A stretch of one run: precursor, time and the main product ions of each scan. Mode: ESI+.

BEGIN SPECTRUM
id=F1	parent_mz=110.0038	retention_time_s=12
m/z,rel. int.
82.008,82
83.010,13
83.055,13
86.986,100
87.989,20
96.983,32
100.018,76
101.020,18
104.998,42
105.999,11
110.004,86
END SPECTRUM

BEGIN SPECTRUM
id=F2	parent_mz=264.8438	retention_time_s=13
m/z,rel. int.
84.948,8
90.972,6
104.100,5
112.890,48
114.887,9
122.067,17
122.922,8
122.942,8
144.976,12
152.018,100
154.019,10
160.095,5
190.959,5
198.050,11
200.934,6
204.950,8
205.068,10
207.020,7
208.042,7
221.029,7
222.902,5
229.902,5
END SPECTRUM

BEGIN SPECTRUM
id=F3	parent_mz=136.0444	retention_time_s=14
m/z,rel. int.
92.040,3
94.064,5
113.048,6
136.044,100
END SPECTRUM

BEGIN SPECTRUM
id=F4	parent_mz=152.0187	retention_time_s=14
m/z,rel. int.
76.069,100
77.069,7
128.017,16
129.013,4
130.012,11
141.039,5
146.024,6
147.027,5
152.020,27
END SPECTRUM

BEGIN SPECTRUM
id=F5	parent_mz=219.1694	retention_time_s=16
m/z,rel. int.
84.074,2
98.978,2
127.090,2
130.087,2
132.102,2
143.028,2
143.119,2
144.099,100
145.100,11
157.096,2
158.090,4
159.070,2
159.093,4
160.964,2
168.032,2
173.980,2
175.115,2
177.124,2
195.966,2
201.101,2
203.061,2
219.168,14
END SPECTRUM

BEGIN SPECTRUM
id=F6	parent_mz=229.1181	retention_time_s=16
m/z,rel. int.
85.037,3
98.091,3
114.043,3
114.060,4
115.060,9
116.073,3
118.078,3
126.003,4
126.957,3
132.060,7
133.064,2
141.090,3
147.053,3
155.042,2
156.072,4
158.940,3
166.085,2
168.026,2
181.952,3
184.105,2
210.050,2
229.117,100
END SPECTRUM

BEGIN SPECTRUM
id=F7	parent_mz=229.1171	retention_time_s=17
m/z,rel. int.
96.038,4
98.982,5
113.069,6
131.960,5
132.060,27
134.064,5
150.088,14
151.016,4
155.044,4
158.996,4
160.057,4
166.098,3
169.032,17
171.072,4
180.049,5
183.072,4
189.158,3
213.048,3
213.094,5
220.994,3
223.025,4
229.117,100
END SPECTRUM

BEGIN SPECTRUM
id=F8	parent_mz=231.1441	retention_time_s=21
m/z,rel. int.
100.071,4
113.019,3
116.065,3
126.100,3
127.034,4
127.085,8
135.077,2
142.083,3
143.086,2
155.077,5
168.116,3
172.103,6
184.105,3
185.089,7
185.134,4
189.146,3
190.117,3
198.113,3
201.976,3
213.154,4
229.147,16
231.144,100
END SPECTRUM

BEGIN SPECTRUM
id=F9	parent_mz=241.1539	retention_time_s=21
m/z,rel. int.
120.016,2
136.038,2
141.012,3
152.965,3
165.063,5
168.078,2
170.912,2
178.069,2
179.072,2
184.984,3
185.072,2
191.038,2
195.150,2
196.056,3
196.081,2
196.096,4
222.097,3
223.066,4
223.137,2
224.126,2
226.108,2
241.155,100
END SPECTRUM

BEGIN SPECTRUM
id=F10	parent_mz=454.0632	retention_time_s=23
m/z,rel. int.
114.063,8
138.091,10
182.102,14
185.064,6
203.001,9
216.019,8
226.999,9
244.890,8
245.008,7
246.023,8
259.091,7
262.040,100
263.042,10
264.037,12
264.064,9
280.051,11
283.035,8
301.047,7
303.045,8
303.073,8
308.020,9
337.077,10
END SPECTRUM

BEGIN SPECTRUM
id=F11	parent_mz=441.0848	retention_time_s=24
m/z,rel. int.
144.954,6
190.996,8
192.038,9
195.161,6
196.974,8
215.015,100
216.023,11
218.994,10
228.087,6
231.086,6
262.991,6
268.100,8
293.040,6
301.042,8
362.966,7
379.055,9
392.983,8
398.997,6
401.232,6
402.960,7
424.264,6
438.991,13
END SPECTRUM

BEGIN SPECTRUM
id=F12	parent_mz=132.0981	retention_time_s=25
m/z,rel. int.
86.053,4
86.090,100
87.093,4
104.003,3
132.100,38
END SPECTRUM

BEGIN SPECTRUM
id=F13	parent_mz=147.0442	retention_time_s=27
m/z,rel. int.
86.054,100
86.999,4
87.036,14
87.058,9
103.013,6
104.068,6
111.004,5
119.010,5
124.999,4
128.064,5
129.014,7
130.020,5
134.968,5
137.024,4
147.046,27
END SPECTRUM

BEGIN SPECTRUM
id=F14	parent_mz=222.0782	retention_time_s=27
m/z,rel. int.
127.034,27
130.060,24
132.044,5
143.001,6
145.014,6
145.046,100
146.052,9
157.073,20
158.056,14
158.073,14
160.970,6
175.084,92
176.086,14
180.943,6
186.049,6
198.013,6
198.956,7
203.079,80
204.079,24
205.051,92
206.055,10
222.076,32
END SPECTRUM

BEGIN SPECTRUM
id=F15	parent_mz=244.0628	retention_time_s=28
m/z,rel. int.
127.034,1
132.005,1
136.070,1
139.061,1
150.051,7
163.060,10
164.061,2
166.051,4
168.062,3
178.998,2
181.070,100
182.074,12
188.916,2
201.029,1
215.066,1
226.064,2
244.063,16
END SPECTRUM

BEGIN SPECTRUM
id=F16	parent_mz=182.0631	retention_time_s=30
m/z,rel. int.
97.962,16
123.063,28
130.966,16
138.052,16
139.063,26
140.970,44
141.955,100
142.938,16
150.051,19
153.073,24
155.051,23
159.964,44
160.972,16
163.020,19
165.038,15
166.047,57
167.044,75
168.063,28
177.977,21
END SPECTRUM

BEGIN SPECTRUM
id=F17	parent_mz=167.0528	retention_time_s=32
m/z,rel. int.
84.955,18
102.966,5
120.979,3
124.048,7
125.980,3
143.984,7
153.031,7
155.018,7
167.055,100
END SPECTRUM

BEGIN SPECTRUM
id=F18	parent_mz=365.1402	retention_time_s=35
m/z,rel. int.
129.966,7
149.015,11
180.993,10
191.020,6
218.931,10
253.975,7
261.064,8
284.895,8
292.929,8
310.035,8
359.905,8
365.136,100
END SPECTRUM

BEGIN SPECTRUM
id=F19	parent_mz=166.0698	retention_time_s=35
m/z,rel. int.
84.953,11
122.002,16
124.046,29
124.993,14
134.000,16
137.069,14
141.020,13
148.041,16
149.012,11
149.049,11
149.076,9
149.098,9
155.000,9
156.054,26
166.072,100
END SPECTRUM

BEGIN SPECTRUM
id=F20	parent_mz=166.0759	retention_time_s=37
m/z,rel. int.
107.045,10
110.030,11
120.076,100
121.078,3
121.095,7
121.995,3
123.068,4
131.046,9
136.068,5
138.108,5
143.995,4
145.004,6
149.054,9
150.014,3
151.032,4
161.025,6
162.005,4
END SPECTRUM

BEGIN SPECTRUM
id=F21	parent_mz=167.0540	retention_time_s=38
m/z,rel. int.
84.954,2
107.044,1
110.030,4
120.076,28
121.079,3
125.981,1
128.041,1
131.042,1
143.996,1
144.996,1
149.059,2
151.029,1
164.084,1
167.054,100
END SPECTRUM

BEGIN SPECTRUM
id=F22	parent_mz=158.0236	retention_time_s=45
m/z,rel. int.
106.987,16
114.083,5
125.000,15
128.950,3
129.119,6
129.972,3
133.949,5
133.970,4
135.010,4
135.940,6
138.996,9
140.035,4
143.969,3
145.937,4
155.015,5
158.024,100
END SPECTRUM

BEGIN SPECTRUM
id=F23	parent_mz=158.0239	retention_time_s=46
m/z,rel. int.
106.986,14
111.005,4
111.043,3
111.076,4
125.001,24
138.999,4
140.014,3
140.927,6
142.155,3
144.012,4
146.954,3
147.025,5
158.026,100
END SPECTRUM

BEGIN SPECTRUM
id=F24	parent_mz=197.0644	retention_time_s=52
m/z,rel. int.
121.060,8
135.000,6
136.899,10
136.927,9
151.095,7
154.935,29
169.069,22
172.931,7
172.951,9
174.966,10
175.996,9
192.956,5
197.064,100
END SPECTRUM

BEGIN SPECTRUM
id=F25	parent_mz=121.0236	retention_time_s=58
m/z,rel. int.
120.005,8
120.042,26
120.087,4
120.999,4
121.024,100
END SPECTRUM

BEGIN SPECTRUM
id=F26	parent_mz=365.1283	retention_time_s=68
m/z,rel. int.
133.098,6
164.913,6
190.998,8
220.878,6
232.067,6
242.994,9
272.951,12
289.178,6
306.975,11
365.133,100
END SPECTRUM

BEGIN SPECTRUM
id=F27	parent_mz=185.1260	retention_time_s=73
m/z,rel. int.
100.073,3
107.944,5
115.959,4
121.097,3
123.039,3
123.075,4
125.103,36
126.087,63
128.950,3
133.974,4
143.116,16
144.119,3
156.075,3
161.939,3
161.969,4
168.989,5
172.965,5
181.921,4
185.126,100
END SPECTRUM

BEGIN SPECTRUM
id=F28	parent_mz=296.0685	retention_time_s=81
m/z,rel. int.
130.047,46
160.961,3
167.025,100
168.007,4
169.018,5
172.950,5
186.033,4
210.895,5
214.914,3
219.099,5
232.937,5
234.949,4
235.132,5
243.179,4
262.921,5
276.972,5
277.185,3
296.067,21
END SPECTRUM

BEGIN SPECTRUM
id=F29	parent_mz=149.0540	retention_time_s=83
m/z,rel. int.
105.030,27
105.140,7
120.067,6
130.000,7
131.998,14
132.033,11
149.055,100
END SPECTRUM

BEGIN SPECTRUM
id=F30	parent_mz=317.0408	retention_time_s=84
m/z,rel. int.
105.031,11
149.057,100
150.060,18
151.062,8
159.069,4
212.888,8
214.974,5
242.938,8
271.902,4
314.997,4
END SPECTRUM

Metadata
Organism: Homo sapiens
Instrument: maXis
Study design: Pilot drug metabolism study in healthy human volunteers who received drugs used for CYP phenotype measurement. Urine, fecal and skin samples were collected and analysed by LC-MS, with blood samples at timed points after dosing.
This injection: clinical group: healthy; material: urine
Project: DrugMetabolism
Tags: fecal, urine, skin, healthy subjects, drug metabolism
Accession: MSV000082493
